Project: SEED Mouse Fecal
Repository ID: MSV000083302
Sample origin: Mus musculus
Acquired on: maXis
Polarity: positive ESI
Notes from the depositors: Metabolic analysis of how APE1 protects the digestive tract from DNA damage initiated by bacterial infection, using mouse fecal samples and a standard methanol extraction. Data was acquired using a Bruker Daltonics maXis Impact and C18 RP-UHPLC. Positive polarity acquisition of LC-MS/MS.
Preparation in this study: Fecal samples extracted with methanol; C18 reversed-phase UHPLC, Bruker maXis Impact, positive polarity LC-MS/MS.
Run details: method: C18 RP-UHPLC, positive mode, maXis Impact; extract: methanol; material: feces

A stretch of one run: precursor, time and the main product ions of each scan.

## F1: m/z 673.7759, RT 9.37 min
n, m/z, intensità
1, 87.043, 0.028
2, 99.079, 0.029
3, 108.084, 0.034
4, 117.089, 0.078
5, 123.039, 0.065
6, 133.083, 0.034
7, 137.056, 0.034
8, 175.129, 0.053
9, 181.080, 0.073
10, 193.082, 0.028
11, 195.096, 0.032
12, 197.076, 0.035
13, 209.075, 0.050
14, 211.093, 0.024
15, 221.112, 0.024
16, 237.103, 0.032
17, 255.118, 0.025
18, 267.117, 0.024
19, 329.155, 0.040
20, 369.182, 0.034
21, 389.238, 0.036
22, 393.210, 0.028
23, 447.284, 0.027
24, 505.328, 0.035
25, 671.519, 0.043
26, 671.919, 0.115
27, 672.170, 0.148
28, 673.769, 1.000

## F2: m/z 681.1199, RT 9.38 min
n, m/z, intensità
1, 115.074, 0.280
2, 117.089, 0.649
3, 121.098, 0.275
4, 123.039, 0.897
5, 137.056, 0.536
6, 157.119, 0.388
7, 175.129, 0.396
8, 181.082, 0.329
9, 193.081, 0.515
10, 197.075, 0.669
11, 209.075, 0.514
12, 233.171, 0.324
13, 237.105, 0.334
14, 255.117, 0.408
15, 311.143, 0.318
16, 389.244, 0.446
17, 393.197, 0.315
18, 411.236, 0.309
19, 440.261, 0.294
20, 447.285, 0.512
21, 505.326, 0.375
22, 621.413, 0.306
23, 677.693, 1.000
24, 677.947, 0.958
25, 678.089, 0.404
26, 678.203, 0.326
27, 678.445, 0.609
28, 679.449, 0.378

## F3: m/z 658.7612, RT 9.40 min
n, m/z, intensità
1, 89.056, 0.030
2, 115.072, 0.050
3, 117.089, 0.044
4, 123.039, 0.075
5, 123.080, 0.031
6, 133.083, 0.030
7, 137.055, 0.055
8, 157.118, 0.034
9, 175.128, 0.054
10, 179.064, 0.027
11, 181.079, 0.052
12, 195.096, 0.034
13, 197.075, 0.032
14, 209.074, 0.055
15, 221.111, 0.025
16, 233.169, 0.034
17, 237.104, 0.030
18, 251.116, 0.026
19, 253.098, 0.033
20, 253.134, 0.024
21, 255.114, 0.040
22, 329.149, 0.046
23, 341.149, 0.041
24, 351.172, 0.025
25, 407.209, 0.030
26, 447.283, 0.038
27, 465.253, 0.024
28, 658.754, 1.000

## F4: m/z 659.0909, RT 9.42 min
n, m/z, intensità
1, 87.043, 0.019
2, 99.080, 0.027
3, 115.072, 0.027
4, 117.088, 0.063
5, 123.038, 0.040
6, 133.082, 0.022
7, 137.052, 0.033
8, 157.115, 0.024
9, 175.128, 0.042
10, 193.077, 0.021
11, 195.094, 0.022
12, 197.074, 0.034
13, 209.072, 0.032
14, 237.103, 0.029
15, 255.114, 0.034
16, 267.113, 0.021
17, 271.108, 0.019
18, 311.145, 0.021
19, 325.155, 0.022
20, 329.151, 0.044
21, 341.147, 0.026
22, 349.175, 0.021
23, 389.241, 0.028
24, 447.280, 0.025
25, 505.322, 0.026
26, 523.295, 0.019
27, 657.482, 0.032
28, 659.086, 1.000

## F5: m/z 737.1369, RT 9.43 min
n, m/z, intensità
1, 87.042, 0.027
2, 99.078, 0.018
3, 115.072, 0.015
4, 117.087, 0.025
5, 123.039, 0.038
6, 133.081, 0.024
7, 137.054, 0.029
8, 157.119, 0.027
9, 175.128, 0.015
10, 177.105, 0.013
11, 181.078, 0.013
12, 193.078, 0.021
13, 195.096, 0.016
14, 197.072, 0.028
15, 209.072, 0.015
16, 237.103, 0.018
17, 253.097, 0.014
18, 253.137, 0.015
19, 255.115, 0.021
20, 329.144, 0.014
21, 381.182, 0.014
22, 403.182, 0.013
23, 419.250, 0.016
24, 505.318, 0.016
25, 734.441, 0.016
26, 735.359, 0.021
27, 735.480, 0.013
28, 737.134, 1.000

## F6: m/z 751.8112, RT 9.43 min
n, m/z, intensità
1, 99.078, 0.020
2, 115.073, 0.028
3, 117.087, 0.043
4, 123.038, 0.039
5, 133.083, 0.021
6, 137.053, 0.025
7, 157.119, 0.018
8, 175.128, 0.022
9, 181.079, 0.018
10, 193.078, 0.019
11, 195.093, 0.023
12, 197.076, 0.039
13, 209.073, 0.017
14, 211.089, 0.023
15, 223.087, 0.015
16, 233.170, 0.014
17, 237.104, 0.019
18, 251.115, 0.017
19, 255.113, 0.019
20, 267.114, 0.015
21, 271.104, 0.014
22, 311.138, 0.014
23, 329.152, 0.013
24, 387.185, 0.013
25, 419.244, 0.013
26, 697.427, 0.019
27, 697.769, 0.016
28, 751.808, 1.000

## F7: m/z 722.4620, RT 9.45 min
n, m/z, intensità
1, 89.058, 0.017
2, 99.077, 0.018
3, 115.072, 0.017
4, 117.087, 0.049
5, 123.038, 0.043
6, 133.082, 0.021
7, 137.054, 0.031
8, 157.117, 0.022
9, 181.080, 0.021
10, 193.077, 0.031
11, 195.092, 0.025
12, 197.073, 0.023
13, 209.075, 0.019
14, 211.088, 0.021
15, 223.089, 0.021
16, 237.103, 0.026
17, 253.096, 0.017
18, 255.112, 0.029
19, 329.150, 0.041
20, 387.188, 0.019
21, 389.233, 0.016
22, 403.181, 0.025
23, 719.440, 0.032
24, 719.516, 0.018
25, 719.694, 0.049
26, 719.943, 0.048
27, 720.194, 0.027
28, 722.458, 1.000

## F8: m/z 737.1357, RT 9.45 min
n, m/z, intensità
1, 99.077, 0.023
2, 115.069, 0.014
3, 117.088, 0.051
4, 123.038, 0.048
5, 133.082, 0.031
6, 137.053, 0.017
7, 157.116, 0.017
8, 175.130, 0.015
9, 193.077, 0.021
10, 197.072, 0.027
11, 209.074, 0.014
12, 211.086, 0.016
13, 233.173, 0.015
14, 237.103, 0.023
15, 255.111, 0.015
16, 271.106, 0.015
17, 309.160, 0.015
18, 329.147, 0.023
19, 341.152, 0.016
20, 345.144, 0.016
21, 403.182, 0.018
22, 415.179, 0.016
23, 447.273, 0.015
24, 682.758, 0.014
25, 722.450, 0.016
26, 735.352, 0.018
27, 735.430, 0.015
28, 737.132, 1.000

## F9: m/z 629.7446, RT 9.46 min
n, m/z, intensità
1, 87.042, 0.032
2, 89.057, 0.043
3, 99.078, 0.033
4, 108.083, 0.029
5, 117.087, 0.091
6, 123.038, 0.125
7, 137.053, 0.069
8, 157.120, 0.032
9, 181.077, 0.071
10, 193.080, 0.056
11, 195.094, 0.078
12, 197.074, 0.056
13, 209.075, 0.031
14, 211.088, 0.041
15, 233.167, 0.043
16, 237.104, 0.042
17, 255.114, 0.040
18, 295.146, 0.035
19, 311.137, 0.038
20, 313.152, 0.040
21, 329.148, 0.074
22, 341.147, 0.043
23, 447.282, 0.037
24, 563.359, 0.033
25, 627.484, 0.039
26, 627.885, 0.184
27, 628.139, 0.307
28, 629.735, 1.000

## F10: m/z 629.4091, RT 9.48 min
n, m/z, intensità
1, 97.063, 0.027
2, 115.074, 0.026
3, 117.089, 0.039
4, 123.038, 0.107
5, 133.085, 0.025
6, 137.055, 0.040
7, 175.129, 0.056
8, 179.063, 0.027
9, 181.079, 0.046
10, 195.095, 0.045
11, 197.072, 0.047
12, 209.074, 0.048
13, 223.089, 0.034
14, 237.104, 0.048
15, 251.122, 0.026
16, 253.099, 0.027
17, 255.115, 0.038
18, 295.143, 0.027
19, 325.154, 0.040
20, 329.153, 0.071
21, 369.179, 0.024
22, 435.248, 0.025
23, 447.285, 0.038
24, 505.323, 0.030
25, 627.285, 0.028
26, 627.477, 0.034
27, 627.888, 0.132
28, 629.404, 1.000

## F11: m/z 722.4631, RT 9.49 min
n, m/z, intensità
1, 87.042, 0.025
2, 115.072, 0.023
3, 117.088, 0.043
4, 123.038, 0.053
5, 133.081, 0.028
6, 137.054, 0.025
7, 157.117, 0.016
8, 175.128, 0.044
9, 177.107, 0.019
10, 181.078, 0.026
11, 193.079, 0.019
12, 195.093, 0.018
13, 197.073, 0.030
14, 209.074, 0.026
15, 211.088, 0.019
16, 233.171, 0.020
17, 237.104, 0.016
18, 255.115, 0.028
19, 295.149, 0.015
20, 329.151, 0.016
21, 369.176, 0.015
22, 607.379, 0.015
23, 719.439, 0.024
24, 719.694, 0.023
25, 719.948, 0.030
26, 720.201, 0.014
27, 720.450, 0.015
28, 722.461, 1.000

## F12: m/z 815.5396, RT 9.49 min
n, m/z, intensità
1, 89.058, 0.006
2, 99.078, 0.008
3, 108.082, 0.007
4, 115.071, 0.007
5, 117.089, 0.020
6, 123.040, 0.008
7, 133.084, 0.007
8, 137.054, 0.008
9, 157.118, 0.013
10, 175.128, 0.019
11, 177.110, 0.007
12, 186.119, 0.007
13, 197.074, 0.008
14, 215.141, 0.007
15, 223.088, 0.006
16, 233.170, 0.019
17, 313.191, 0.007
18, 331.200, 0.007
19, 389.241, 0.014
20, 447.283, 0.021
21, 505.323, 0.019
22, 563.365, 0.022
23, 564.365, 0.007
24, 621.406, 0.013
25, 679.442, 0.011
26, 737.484, 0.011
27, 795.525, 0.011
28, 815.539, 1.000
